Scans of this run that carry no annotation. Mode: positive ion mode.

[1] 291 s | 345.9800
108.044 44
239.081 4
268.978 24
270.957 8
294.998 2
310.041 24
328.051 100
328.089 4

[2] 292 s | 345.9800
108.055 2
239.234 4
302.204 3
327.341 11
328.054 100
329.138 18
330.020 2

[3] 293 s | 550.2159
183.998 5
207.181 3
221.045 32
295.031 14
369.088 26
443.040 18
462.191 4
506.471 4
514.292 3
515.376 4
517.165 5
532.314 34
533.232 100
541.260 3

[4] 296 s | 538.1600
281.014 9
282.104 5
283.041 11
505.123 40
520.355 14
521.148 100
522.055 3

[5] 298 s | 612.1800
91.057 24
149.045 44
221.084 64
223.080 26
239.094 23
285.009 100
286.009 32
287.006 86
299.061 38
301.058 28
355.070 61
356.069 24
357.067 86
420.990 21

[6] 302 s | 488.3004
401.078 18
415.197 100
435.334 9
443.716 8
445.977 8
453.294 13
458.371 10
460.092 8
466.697 13
470.242 63
471.275 81
473.347 8
479.215 21
479.996 37

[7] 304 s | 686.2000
341.067 6
343.116 6
355.132 12
356.142 9
357.098 14
429.063 57
430.120 35
431.074 100
642.450 4
651.439 4
663.620 4
668.332 12
669.353 6
674.323 10

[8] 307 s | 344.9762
150.903 3
213.138 3
283.223 2
299.071 3
300.168 3
301.322 3
309.287 2
313.303 3
315.146 3
317.078 3
327.143 100
328.164 63
328.981 18
336.334 2

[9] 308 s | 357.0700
198.095 6
265.183 5
267.041 27
268.020 16
268.973 100
285.160 5
287.113 14
313.004 6
315.979 8
329.964 6
339.181 49
340.105 17
341.132 9
347.928 13

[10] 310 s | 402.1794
288.803 9
308.804 100
326.859 24
384.122 13
385.164 26
386.886 6
393.075 3

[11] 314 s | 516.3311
455.912 10
473.933 5
474.913 100
475.854 13
492.858 17
493.883 3
498.754 9
499.810 7

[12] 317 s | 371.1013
91.057 19
149.045 15
151.042 6
167.055 6
169.052 2
266.999 5
268.978 7
281.051 6
283.048 3
285.009 100
299.062 10
301.058 7
355.070 8

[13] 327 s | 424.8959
158.893 100
310.933 8
330.832 12
383.819 6
388.071 2
389.120 2
406.081 19
407.071 25
408.053 6
415.845 3

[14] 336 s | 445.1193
91.057 8
149.045 38
158.964 44
167.055 13
225.043 12
233.940 9
251.951 9
304.869 17
324.986 11
341.017 44
345.938 10
359.028 100
380.845 9
398.855 55

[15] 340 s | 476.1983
93.960 12
149.045 29
167.056 11
221.084 29
225.043 30
239.094 17
264.889 46
282.900 63
295.103 16
299.062 21
358.875 19
376.887 100
394.897 16
400.852 32

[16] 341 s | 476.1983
221.064 4
295.088 3
362.014 2
369.102 24
381.872 4
420.240 6
434.234 3
434.865 28
441.246 3
443.118 5
452.874 6
459.066 100
459.758 4

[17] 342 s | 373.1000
91.057 19
93.054 4
109.101 4
149.045 3
187.096 6
270.974 11
283.048 4
285.009 23
286.010 18
287.006 100
301.057 7
337.234 5
341.035 4
357.067 51

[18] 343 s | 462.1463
115.964 26
197.951 39
268.923 52
274.880 31
286.933 22
291.938 92
292.891 43
309.949 27
362.910 57
380.917 20
386.875 31
402.962 86
404.943 100
444.027 48

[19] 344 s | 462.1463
347.983 6
367.886 28
368.934 3
385.786 6
402.981 3
420.855 18
427.168 5
438.929 2
444.020 23
445.055 100
445.811 5
453.050 3
453.837 2

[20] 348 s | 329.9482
175.002 3
215.929 3
225.064 8
226.161 4
253.034 7
253.967 6
284.067 5
288.892 52
299.121 3
306.945 5
311.354 31
312.051 100
312.970 18
320.757 6

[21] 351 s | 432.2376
317.978 5
318.874 9
320.080 6
320.892 46
321.885 10
322.872 30
342.076 9
342.990 16
343.980 38
402.225 5
414.117 37
415.175 100
415.842 8
423.902 5

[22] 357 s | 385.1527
118.964 24
255.199 13
270.910 60
285.116 58
291.972 11
295.162 26
343.964 30
344.881 13
366.414 11
367.159 100
367.967 97
369.024 48
376.083 11
376.767 13

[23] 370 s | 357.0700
91.057 18
93.054 4
108.044 3
268.995 4
269.978 3
270.975 8
285.009 35
286.010 43
287.007 100
341.035 3
357.067 91

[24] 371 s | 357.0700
245.190 6
267.020 28
267.983 14
268.970 100
283.066 6
285.077 9
286.156 9
287.055 16
297.157 7
315.964 6
339.166 56
340.242 25
340.988 12
347.811 6

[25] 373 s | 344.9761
245.218 3
248.906 4
250.874 15
285.158 5
288.269 4
289.031 3
299.227 5
300.183 3
303.987 4
309.177 3
326.205 25
327.114 100
328.103 20
328.913 17

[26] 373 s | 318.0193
106.086 100
107.090 30
151.073 27
286.993 6
299.312 14
300.253 32

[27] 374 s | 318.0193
204.076 4
276.968 7
282.187 2
287.988 4
299.292 9
300.226 100
301.057 17

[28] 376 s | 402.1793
115.964 9
283.263 27
284.862 11
300.876 15
302.872 100
320.882 19
323.893 15
325.889 15
326.963 9
344.976 80
378.849 14
384.060 31
386.930 13
396.859 68

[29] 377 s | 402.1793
283.235 31
307.883 19
308.827 15
327.014 7
358.162 9
360.910 43
367.104 10
372.245 7
378.821 8
384.059 100
385.111 99
385.969 11
386.921 35
393.092 9

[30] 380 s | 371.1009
91.057 16
149.045 9
151.041 2
167.055 4
266.998 4
268.978 9
281.051 4
283.047 2
285.009 100
299.061 7
301.058 3
339.039 2
355.069 37

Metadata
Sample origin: Homo sapiens
Instrument: LTQ Orbitrap Velos
Preparation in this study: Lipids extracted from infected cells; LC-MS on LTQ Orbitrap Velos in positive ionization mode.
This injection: strain: 2B4; treatment: icSARS-CoV delta ORF6 mutant infection; material: cells; dose: MOI 5; method: lipidomics, positive ionization, LTQ Orbitrap Velos; time: 36 h post-infection
Dataset: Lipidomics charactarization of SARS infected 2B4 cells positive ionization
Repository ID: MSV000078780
